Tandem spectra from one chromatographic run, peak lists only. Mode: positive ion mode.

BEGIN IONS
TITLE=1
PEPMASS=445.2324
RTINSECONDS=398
445.2326 100
443.3344 68
390.1733 2
389.1685 10
371.1583 1
343.1638 1
333.1065 4
316.1003 1
315.0973 7
287.1020 1
277.0461 1
259.0326 5
179.0676 6
177.0273 1
END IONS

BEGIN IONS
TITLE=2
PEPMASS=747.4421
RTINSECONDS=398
447.2392 4
446.2354 25
445.2324 100
389.1696 6
371.1581 1
333.1077 3
315.0957 5
259.0335 3
179.0668 3
END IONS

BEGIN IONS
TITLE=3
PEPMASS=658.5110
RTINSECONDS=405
658.5103 100
642.4825 4
641.4847 17
597.4589 2
459.2777 2
361.2725 2
356.2903 2
355.2819 3
321.2353 3
315.2902 2
221.1402 2
183.2102 4
178.1146 1
177.1097 9
133.0845 21
131.0719 2
127.1486 1
117.0905 3
113.1290 2
89.0585 17
85.0981 3
83.0844 2
END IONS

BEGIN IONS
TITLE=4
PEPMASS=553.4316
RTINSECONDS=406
553.4320 97
551.3481 7
509.4020 8
372.2314 14
371.2263 47
327.1987 8
316.2929 7
315.2904 23
283.1711 8
271.2630 33
265.1640 9
227.2356 14
221.1374 28
183.2108 18
178.1145 6
177.1112 59
135.0981 7
134.0862 6
133.0847 100
89.0582 91
87.0414 7
85.1009 13
END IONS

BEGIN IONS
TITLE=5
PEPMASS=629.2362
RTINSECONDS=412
629.2365 100
627.3743 2
627.3350 2
626.3638 2
611.4827 5
507.1953 5
446.3742 2
410.1301 7
409.1246 15
385.1592 2
338.1029 2
325.1990 12
316.9708 2
311.2484 3
262.1088 2
261.1128 12
173.1303 2
149.0579 2
133.0863 2
89.0609 3
87.0419 3
81.0685 2
END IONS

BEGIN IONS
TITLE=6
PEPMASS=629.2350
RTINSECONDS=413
629.2361 100
627.4061 2
627.3589 3
626.4429 2
611.4773 2
507.2014 5
420.3000 1
415.2515 2
410.1285 5
409.1230 11
385.1599 2
338.1062 2
337.0993 3
325.2019 3
287.0896 1
262.1122 3
261.1094 17
170.9544 1
150.0609 1
149.0603 2
127.1488 1
89.0575 1
END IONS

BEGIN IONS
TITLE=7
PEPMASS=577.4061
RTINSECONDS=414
577.4100 10
575.4119 100
574.4009 1
525.3596 1
416.3652 1
415.3585 3
399.3526 3
398.3477 16
397.3453 48
366.1409 1
365.1323 1
337.0997 3
261.1055 3
157.1019 1
123.0397 1
89.0591 2
81.0668 1
END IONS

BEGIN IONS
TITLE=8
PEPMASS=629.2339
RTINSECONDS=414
629.2354 100
627.3953 5
626.0046 3
612.4646 4
611.4751 5
581.2789 3
531.3947 2
507.1954 5
466.0448 3
415.2567 2
410.1296 6
409.1182 9
378.2071 2
337.1042 6
325.1917 7
262.1131 2
261.1069 19
177.1091 3
163.0696 3
149.0584 3
133.0882 3
89.0553 3
END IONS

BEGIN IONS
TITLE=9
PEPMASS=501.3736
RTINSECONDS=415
501.3781 100
499.3731 46
499.2924 3
498.8446 1
489.7944 1
482.3466 1
463.2938 2
413.2790 1
392.3179 1
338.2033 1
298.2043 1
279.1884 1
274.1834 1
265.1232 1
225.1446 1
207.0974 2
198.1322 1
142.0779 1
139.0485 1
136.9289 1
105.0693 2
99.0341 1
END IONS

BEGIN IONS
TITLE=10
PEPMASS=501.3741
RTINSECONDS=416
501.3757 100
499.3755 21
491.3526 2
484.3843 2
419.2270 2
346.9979 2
307.0904 1
303.1156 2
295.1722 1
263.2454 1
225.0403 1
223.0951 1
222.0391 1
214.1611 2
171.0212 1
167.0570 2
129.0462 1
123.1031 2
121.0632 1
115.9613 2
105.0642 1
89.0591 1
END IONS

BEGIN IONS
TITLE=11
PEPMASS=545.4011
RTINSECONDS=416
545.4013 100
543.3969 4
543.2924 2
525.4070 2
506.3208 2
486.9735 2
434.2126 2
417.2657 2
357.2844 2
355.2838 3
337.1047 13
329.2553 2
284.1852 2
269.1080 2
245.1420 2
235.1804 2
233.0854 2
231.1649 3
215.1475 2
166.0785 2
165.0911 2
89.0585 2
END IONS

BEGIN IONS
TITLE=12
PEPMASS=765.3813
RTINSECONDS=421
763.4738 7
762.5809 4
762.4210 4
761.5775 5
761.5178 5
719.4355 3
579.3631 4
567.9276 4
452.2681 18
451.2666 100
451.1932 3
449.2431 7
402.2652 3
349.2363 3
338.1049 16
337.1069 34
335.2578 4
331.2236 4
265.1440 4
217.0913 4
182.0851 3
89.0645 4
END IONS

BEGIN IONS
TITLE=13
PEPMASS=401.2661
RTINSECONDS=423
401.2670 100
399.3635 5
399.3093 23
384.3107 3
383.2796 3
381.3176 2
367.2782 3
341.2456 3
332.1787 2
311.2966 5
283.2620 4
258.2136 2
255.2051 4
219.1332 2
217.0369 2
191.0903 3
163.0705 5
159.1200 3
146.1179 2
137.1238 2
107.0866 3
101.0694 2
END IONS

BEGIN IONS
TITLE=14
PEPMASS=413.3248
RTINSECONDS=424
413.3224 100
411.4753 1
411.3630 16
411.3106 3
411.2739 1
393.3353 1
354.2372 1
320.2651 1
310.2724 1
282.0738 1
261.2562 1
232.1062 1
226.1077 1
177.1673 1
175.1128 1
161.0951 1
156.0940 2
149.0529 1
137.1324 1
135.1108 2
133.1014 1
95.0830 1
END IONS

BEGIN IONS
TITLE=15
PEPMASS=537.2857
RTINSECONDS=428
537.2859 100
535.3847 13
535.2792 14
523.4210 11
522.2494 6
510.2937 7
509.2950 17
497.2834 7
495.2765 6
493.2188 7
475.3035 7
449.2386 7
438.2708 6
422.2425 7
421.2382 13
407.2234 10
312.2072 6
207.1356 5
133.0839 8
119.0842 7
109.0997 8
89.0571 9
END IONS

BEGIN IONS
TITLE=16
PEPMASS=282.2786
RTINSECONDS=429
282.2797 100
271.1792 9
266.2551 14
265.2585 13
261.2553 10
247.2407 12
243.2342 11
229.1198 8
195.1436 10
184.0818 9
159.0748 8
156.1743 8
153.1268 8
142.1200 15
139.1510 9
135.1179 9
128.1071 8
114.0604 8
109.0975 13
97.0634 10
96.0889 8
85.0991 15
END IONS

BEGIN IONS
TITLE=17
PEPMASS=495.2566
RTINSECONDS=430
495.2590 100
493.3354 12
493.2876 5
480.3972 5
479.3929 14
476.3028 5
475.2882 4
451.3236 6
439.1890 8
420.3273 2
419.2203 5
340.3553 3
323.3519 5
322.3481 15
283.1743 12
177.1149 3
175.0901 3
139.1109 3
133.0858 4
121.0993 5
97.1014 2
89.0579 8
END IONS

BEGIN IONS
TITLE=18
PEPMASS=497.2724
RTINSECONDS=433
497.2735 100
495.5707 4
495.3749 2
495.3283 4
495.2535 13
494.5580 4
494.3549 6
480.3935 2
479.4078 1
479.3251 2
442.2071 3
441.2107 15
418.4911 1
386.1473 2
385.1480 5
365.1923 2
322.3460 2
269.1353 1
196.1221 1
183.1121 2
155.0086 3
154.9850 2
END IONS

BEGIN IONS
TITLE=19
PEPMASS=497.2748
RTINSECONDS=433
497.2764 100
495.5674 5
495.4217 3
495.3373 10
495.2573 65
495.2045 4
494.5700 8
494.3593 7
483.3678 4
478.3110 3
441.2113 16
393.1866 10
393.1525 3
385.1437 6
365.1920 20
356.2559 4
315.1811 3
229.0489 3
159.0816 3
155.0124 3
142.9495 3
111.0788 3
END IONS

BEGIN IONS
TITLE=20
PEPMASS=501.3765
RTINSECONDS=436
501.3763 100
499.3716 37
499.2836 3
498.4489 1
498.3523 2
498.2857 7
484.3621 2
483.3624 4
465.2469 2
415.2328 2
412.3227 2
286.2724 1
278.1703 2
259.1734 2
255.2442 1
251.2016 1
223.0228 2
151.0724 2
142.9432 3
125.1298 2
118.0836 2
97.1056 2
END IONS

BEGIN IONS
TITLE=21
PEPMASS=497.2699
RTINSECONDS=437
497.2720 100
495.5660 3
495.3655 3
495.3042 4
495.2529 7
494.5673 8
494.3567 2
494.3232 2
479.3903 3
479.3366 3
442.2140 6
441.2108 21
385.1458 6
273.1901 2
245.1381 2
223.8987 2
217.1169 2
164.9285 2
146.0979 2
140.8733 2
133.0856 3
109.0989 3
END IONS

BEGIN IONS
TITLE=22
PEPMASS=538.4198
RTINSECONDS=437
538.4198 100
536.4099 19
535.3978 5
535.3569 6
535.2891 6
535.2568 4
502.4302 4
497.2739 4
479.3315 4
475.2977 3
408.2098 4
388.2701 4
282.2834 8
184.0726 30
155.0760 4
155.0081 4
142.0238 6
139.1143 4
125.1118 4
124.9984 10
113.0603 5
104.1051 29
END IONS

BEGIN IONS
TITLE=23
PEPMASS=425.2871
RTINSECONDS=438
425.2877 100
393.6593 1
365.3230 1
298.8206 1
256.2114 1
207.0728 1
183.0405 2
177.1685 1
173.1303 1
155.0066 1
141.0133 1
135.1146 1
127.0785 1
127.0051 1
119.0845 1
110.1008 1
107.0832 1
101.0713 1
97.0981 1
89.0628 1
87.0436 1
83.0835 2
END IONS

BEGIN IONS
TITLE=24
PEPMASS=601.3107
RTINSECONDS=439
601.3117 100
546.2506 2
545.2472 9
528.2424 2
527.2377 9
501.2599 2
499.2433 7
489.1913 1
471.1740 5
443.1802 3
437.2159 1
410.2613 5
409.7610 4
409.2643 4
321.2774 1
316.1001 2
315.0969 17
303.2695 1
259.0318 7
213.0245 1
179.0671 4
177.0277 1
END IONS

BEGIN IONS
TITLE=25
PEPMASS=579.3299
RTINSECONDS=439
579.3304 80
523.2654 22
506.2607 15
505.2549 43
450.1946 11
449.1942 49
375.1208 10
319.0586 17
293.1141 11
264.0003 10
262.9943 100
244.9835 27
237.0515 11
234.9991 63
216.9894 25
207.0055 13
199.0018 10
188.9934 20
180.9891 70
162.9762 11
152.9937 15
145.0033 17
END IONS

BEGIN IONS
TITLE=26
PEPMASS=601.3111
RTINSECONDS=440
601.3112 100
546.2512 1
545.2486 4
528.2403 1
527.2386 5
501.2547 1
500.2419 1
499.2417 4
472.1783 1
471.1742 3
445.1937 1
443.1818 1
410.2577 1
409.7597 1
409.2591 1
316.1017 1
315.0964 11
259.0336 4
213.0282 1
179.0675 4
177.0277 1
159.0183 1
END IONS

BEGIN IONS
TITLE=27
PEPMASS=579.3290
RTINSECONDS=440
579.3295 75
523.2649 20
506.2547 10
505.2544 44
450.1957 12
449.1936 52
375.1200 11
319.0571 21
262.9944 100
244.9839 27
237.0516 11
234.9999 65
219.0061 10
216.9901 20
207.0056 12
191.0095 10
188.9941 20
180.9891 68
162.9780 14
152.9942 17
145.0042 15
134.9834 11
END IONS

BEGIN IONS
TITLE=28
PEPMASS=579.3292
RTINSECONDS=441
579.3297 58
523.2662 21
506.2592 9
505.2556 34
450.1974 9
449.1944 40
349.1780 11
319.0577 11
293.1134 10
263.9983 11
262.9948 100
244.9840 20
237.0516 8
234.9995 51
219.0053 12
216.9886 16
198.9993 8
188.9947 17
180.9892 48
162.9789 9
152.9938 13
145.0040 11
END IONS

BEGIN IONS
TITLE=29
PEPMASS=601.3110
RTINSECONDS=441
601.3113 100
546.2518 1
545.2484 6
528.2419 1
527.2379 5
502.2606 1
501.2588 1
500.2477 1
499.2436 3
489.1887 1
472.1778 1
471.1755 3
443.1805 1
427.1838 1
316.1004 2
315.0960 10
259.0329 4
213.0257 1
179.0678 4
177.0278 1
END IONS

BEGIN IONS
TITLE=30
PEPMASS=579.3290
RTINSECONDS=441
579.3293 58
523.2665 18
505.2554 36
450.1972 11
449.1921 45
393.1305 9
375.1211 14
349.1755 9
319.0573 16
293.1141 8
262.9939 100
244.9836 22
237.0516 9
234.9997 54
219.0040 11
216.9888 19
198.9999 10
188.9945 14
180.9890 54
162.9786 12
152.9940 14
145.0050 10
END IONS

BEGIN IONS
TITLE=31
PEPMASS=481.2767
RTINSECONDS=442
481.2775 100
479.4092 2
479.3405 2
479.3065 3
465.3561 1
461.3687 2
425.3835 2
425.2154 4
365.1455 2
351.1390 3
275.0994 2
256.0781 1
234.1614 2
225.0494 2
211.0967 1
207.0971 2
128.0490 2
121.0992 2
119.0903 2
109.1070 2
87.1011 2
83.0829 2
END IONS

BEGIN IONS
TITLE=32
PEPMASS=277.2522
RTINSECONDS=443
277.2489 100
215.9373 6
204.1809 4
201.1565 6
194.0900 8
181.9967 6
99.1133 6
95.0896 10
95.0468 34
94.0399 7
93.0692 9
81.0300 6
END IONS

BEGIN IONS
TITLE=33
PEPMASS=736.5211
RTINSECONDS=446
734.4564 15
733.4681 19
614.4124 9
575.4666 26
574.4679 100
558.4664 9
557.4620 31
556.4583 71
539.4478 10
538.4456 9
437.2157 9
338.1060 9
337.1029 11
313.2791 12
308.0875 18
190.1092 9
179.0462 13
172.0965 11
166.0973 9
155.0711 15
154.0859 16
142.0836 8
END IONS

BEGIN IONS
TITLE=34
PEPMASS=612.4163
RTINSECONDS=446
612.4137 100
610.4379 5
610.4012 4
609.9193 5
609.4915 6
609.4172 5
601.4138 6
599.4218 4
595.3161 8
594.4341 4
540.6675 4
521.2622 4
317.1730 8
291.2183 7
273.1850 4
269.1314 6
244.1660 6
233.0455 4
186.1246 4
175.1343 4
149.0589 5
117.0917 8
END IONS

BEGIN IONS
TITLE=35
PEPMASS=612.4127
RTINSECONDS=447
612.4121 100
610.4423 5
610.3337 4
609.9326 6
609.3796 6
602.4271 3
601.9197 4
595.3186 5
563.3795 5
521.2427 3
389.2506 6
315.0950 4
273.1854 5
205.1442 3
186.1255 5
179.0705 4
175.1297 9
172.9374 3
157.1004 5
117.0908 8
83.0859 5
81.0300 5
END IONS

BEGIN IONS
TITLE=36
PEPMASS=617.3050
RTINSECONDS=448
617.3065 100
615.4694 5
615.4182 8
614.4325 5
614.3631 3
613.9246 4
613.4265 3
599.4346 4
390.1741 3
351.1481 4
343.2146 2
339.1089 3
337.1106 3
317.1653 4
316.0965 3
315.0950 7
233.0756 3
183.0034 2
179.0671 7
179.0435 3
177.0275 4
122.0642 2
END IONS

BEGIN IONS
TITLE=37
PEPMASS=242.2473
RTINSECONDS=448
242.2494 100
219.0288 3
176.9056 4
153.0677 3
141.1182 3
123.0778 3
106.9798 4
106.8625 5
102.0565 3
97.1007 5
95.0838 3
85.1003 7
81.0687 3
END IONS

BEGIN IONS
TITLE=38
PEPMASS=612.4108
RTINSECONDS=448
612.4141 100
610.4378 7
609.8646 7
609.3381 25
601.4324 6
599.4202 6
563.3807 6
487.1700 5
447.2866 5
331.2032 5
273.1894 8
269.1324 11
215.1438 9
186.1224 8
179.0659 9
177.1100 6
175.1304 19
167.0692 10
151.1182 9
117.0859 9
99.0086 8
95.0415 5
END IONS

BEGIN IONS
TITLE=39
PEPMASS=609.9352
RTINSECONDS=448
608.3737 42
607.4204 33
607.3852 28
606.4370 25
601.9280 21
601.4246 31
595.3215 22
331.7319 22
313.1943 21
302.2040 22
273.1795 24
266.1101 20
215.1433 35
189.0306 24
186.1249 35
180.9865 42
176.1320 26
175.1299 52
157.1065 31
117.0889 100
101.0948 25
80.0172 20
END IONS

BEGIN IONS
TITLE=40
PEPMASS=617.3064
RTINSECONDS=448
617.3049 100
615.4275 9
614.4517 2
613.9182 6
613.4203 3
599.4173 4
561.2469 2
543.2304 3
515.2437 2
401.2993 5
390.1688 4
389.1680 8
351.1406 4
315.0994 14
313.2400 2
313.1433 2
269.1346 6
259.0328 3
238.1141 2
195.0632 2
179.0392 2
131.0327 2
END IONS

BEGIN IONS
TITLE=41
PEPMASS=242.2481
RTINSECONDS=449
242.2486 100
224.2380 4
216.0379 5
209.1808 3
165.1256 3
105.0273 3
97.0965 3
91.9003 5
85.1024 8
83.0806 4
END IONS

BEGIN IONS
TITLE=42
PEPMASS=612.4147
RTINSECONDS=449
612.4123 100
610.4258 5
610.3311 7
609.9390 11
609.3368 19
601.9280 4
591.4504 5
505.3454 8
417.2339 6
407.2900 5
389.1735 7
315.0946 5
302.2065 5
283.2637 6
273.1881 5
269.1362 7
244.1751 5
215.1476 7
179.0664 5
167.1039 5
117.0894 12
89.0220 5
END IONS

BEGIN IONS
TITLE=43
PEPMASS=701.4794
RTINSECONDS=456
701.4820 100
699.4943 4
699.4252 1
699.3002 1
698.5780 1
698.5349 2
697.4617 1
689.0139 1
687.4791 2
681.5063 1
378.2627 1
310.2822 3
309.2855 2
275.1989 1
227.1259 2
213.1067 1
184.0757 1
175.1277 1
115.0716 1
109.0991 1
89.0556 1
87.0446 2
END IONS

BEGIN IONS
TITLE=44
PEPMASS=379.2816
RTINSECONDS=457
379.2823 100
377.2410 3
377.2133 4
274.1345 5
265.0803 4
249.1353 4
237.2485 4
235.2075 4
229.0403 4
199.1276 3
195.1198 4
171.1153 3
167.0083 4
166.0916 4
163.0757 4
151.0945 5
145.1021 4
145.0063 4
125.0236 8
119.0818 4
112.0831 5
105.0677 6
END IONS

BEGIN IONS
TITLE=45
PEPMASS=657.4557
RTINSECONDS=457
657.4561 100
655.4406 2
655.4046 1
654.7424 2
654.5215 2
654.3779 1
643.4495 2
639.4762 2
636.4665 1
491.3122 1
467.3326 1
415.2378 2
415.2060 1
398.2248 1
371.2344 1
338.1192 2
310.3104 1
309.2771 1
298.8467 1
271.2626 1
242.2844 1
117.0896 1
END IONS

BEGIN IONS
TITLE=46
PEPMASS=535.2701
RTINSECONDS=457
535.2714 100
533.3756 9
533.3436 9
533.2560 11
520.2433 4
507.2538 5
491.1996 3
447.2173 12
437.2549 3
435.2524 12
434.2507 9
433.2416 6
433.1978 4
420.2331 4
419.2282 5
406.2085 3
371.1007 4
299.0538 3
282.2849 7
142.0255 7
121.1031 3
97.1004 3
END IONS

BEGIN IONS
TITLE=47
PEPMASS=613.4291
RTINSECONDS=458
613.4285 100
611.9006 1
611.5670 1
611.5316 2
611.4089 3
611.3309 3
610.9051 1
610.4974 1
610.3842 1
599.4276 1
597.4113 1
557.3309 1
495.8678 1
427.3603 1
395.3666 1
317.1647 1
310.2755 1
309.2832 1
296.1979 1
137.1326 1
95.0859 1
85.0999 2
END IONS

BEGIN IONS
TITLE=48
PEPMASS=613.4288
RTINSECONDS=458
613.4304 100
611.9011 1
611.5771 1
611.4756 1
611.3973 2
610.4766 2
610.3873 1
609.8573 1
589.3899 1
450.8571 1
414.3892 1
331.1752 1
326.2523 1
317.1935 1
317.1691 1
310.2769 1
299.2523 1
295.1818 2
283.0088 1
281.2463 1
199.0396 1
121.1040 1
END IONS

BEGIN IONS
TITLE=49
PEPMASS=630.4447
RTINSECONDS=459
628.3934 14
627.4216 26
620.4180 15
620.3853 21
619.9067 28
619.3924 40
389.2515 23
371.2445 16
349.2611 22
332.7430 14
313.2013 19
244.1671 18
233.1809 38
215.1430 49
187.1262 18
186.1235 53
177.1174 16
175.1330 61
157.1249 25
117.0892 100
99.0798 27
81.0309 37
END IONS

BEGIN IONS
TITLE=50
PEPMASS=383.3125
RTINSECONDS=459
383.3132 100
381.3085 11
381.1576 5
359.1924 8
358.1865 7
344.1545 5
342.1708 7
340.1849 5
339.3527 11
338.3402 47
303.3023 6
276.9070 6
251.7688 5
241.0634 4
193.1987 5
189.0034 5
169.0257 5
99.1079 5
97.0980 6
95.0864 9
95.0462 5
87.0411 5
END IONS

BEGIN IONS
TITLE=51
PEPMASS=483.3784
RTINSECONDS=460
483.3808 100
481.5410 2
481.3567 54
481.2741 3
481.2315 4
480.5394 2
479.3942 2
465.3819 2
383.2166 1
382.2377 2
325.1033 2
279.2181 2
268.7528 2
217.1383 1
176.1461 2
160.0662 2
131.0498 1
124.0497 2
117.0687 2
111.0816 3
101.0687 1
80.9465 1
END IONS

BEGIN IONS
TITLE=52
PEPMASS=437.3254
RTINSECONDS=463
437.3207 100
435.3546 8
435.3166 14
435.2834 10
435.2077 10
423.3335 11
421.3517 15
418.2211 7
396.2762 8
311.2670 17
304.1646 8
277.2206 12
271.2046 8
199.0650 9
169.0255 8
157.0210 7
154.1203 10
151.1258 8
111.1164 8
105.0707 9
95.0857 10
93.0669 13
END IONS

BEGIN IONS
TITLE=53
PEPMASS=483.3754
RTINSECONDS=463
483.3777 100
481.5573 1
481.3659 11
481.3147 1
481.2708 1
480.5421 1
445.3798 1
414.4306 1
404.3601 1
319.8631 1
246.0775 1
239.2347 1
189.1116 2
172.1000 1
171.1027 1
125.0963 4
97.0981 2
95.0827 1
85.0992 1
83.0830 1
83.0475 1
81.0669 1
END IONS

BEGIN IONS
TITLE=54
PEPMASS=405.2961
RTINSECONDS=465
405.2956 100
403.6836 4
403.3127 8
371.3461 4
360.3173 4
337.2252 3
257.2222 3
225.1038 6
209.0811 3
205.1276 4
185.1214 3
165.1611 4
163.1014 5
155.0091 5
154.9892 3
153.1210 3
145.0847 5
133.0888 3
109.1023 6
105.0273 4
101.0573 3
79.0541 4
END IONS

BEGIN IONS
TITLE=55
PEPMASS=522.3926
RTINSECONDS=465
522.3899 100
520.8130 18
520.5839 4
520.3173 33
519.3697 5
519.3073 8
507.3845 4
504.3908 7
483.3409 5
431.3582 4
368.3856 12
351.3820 7
350.4225 4
350.3782 52
309.2806 5
274.7285 5
210.1269 6
207.1117 4
200.1116 5
130.0581 5
117.0707 4
83.0841 4
END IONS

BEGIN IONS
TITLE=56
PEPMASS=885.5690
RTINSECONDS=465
885.5695 100
883.5180 5
882.6033 11
882.5482 11
881.6183 5
865.6078 4
864.5681 5
677.4445 5
595.3253 7
577.3808 6
551.2966 5
533.3646 17
533.2815 5
490.2787 4
489.3406 15
445.3126 10
371.2126 5
357.2620 8
323.0899 11
280.1617 5
279.0651 7
217.1391 4
END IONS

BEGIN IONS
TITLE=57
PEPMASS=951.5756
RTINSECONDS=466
951.5760 100
949.6411 4
948.6196 3
948.5081 3
948.0385 4
947.6863 6
947.6046 3
609.3223 3
592.3137 4
577.3915 4
533.3738 3
523.3551 3
497.3586 3
459.2094 4
448.6581 3
401.2827 4
351.2798 4
307.1908 3
285.2082 3
277.1959 4
163.0825 4
105.9054 3
END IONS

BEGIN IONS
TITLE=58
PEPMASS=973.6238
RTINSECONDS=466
973.6234 100
971.6724 4
970.5970 6
969.6529 7
969.5412 5
953.6219 6
952.6341 6
621.4205 11
599.3527 5
551.3216 10
533.3681 9
499.4034 4
497.3637 5
489.3387 11
471.3317 9
411.1406 6
401.2849 5
367.1099 10
323.0843 7
291.1773 5
149.0573 5
141.1625 5
END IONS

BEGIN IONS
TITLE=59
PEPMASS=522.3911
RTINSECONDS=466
522.3938 100
520.8248 35
520.3165 28
519.3797 5
505.3954 6
466.2856 7
448.3500 9
446.2182 5
427.3632 5
368.3341 9
351.3838 11
350.3780 43
350.3191 6
253.0863 6
240.2613 5
209.1598 7
162.9019 6
159.1184 5
151.0168 6
143.0279 5
124.0145 5
89.0597 5
END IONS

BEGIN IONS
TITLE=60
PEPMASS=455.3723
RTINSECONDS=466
455.3746 100
453.3373 9
452.5310 15
403.3331 9
390.1561 9
315.2698 8
299.2664 7
295.3031 9
287.1779 10
243.1123 8
235.2047 8
201.1664 10
193.1663 11
179.7953 12
179.1393 7
166.9822 7
149.0961 10
125.0976 16
123.1154 9
97.0962 7
95.0801 7
81.0672 12
END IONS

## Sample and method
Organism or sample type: Homo sapiens
Acquired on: maXis
This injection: material: feces
Project: Danone fermentation study
Repository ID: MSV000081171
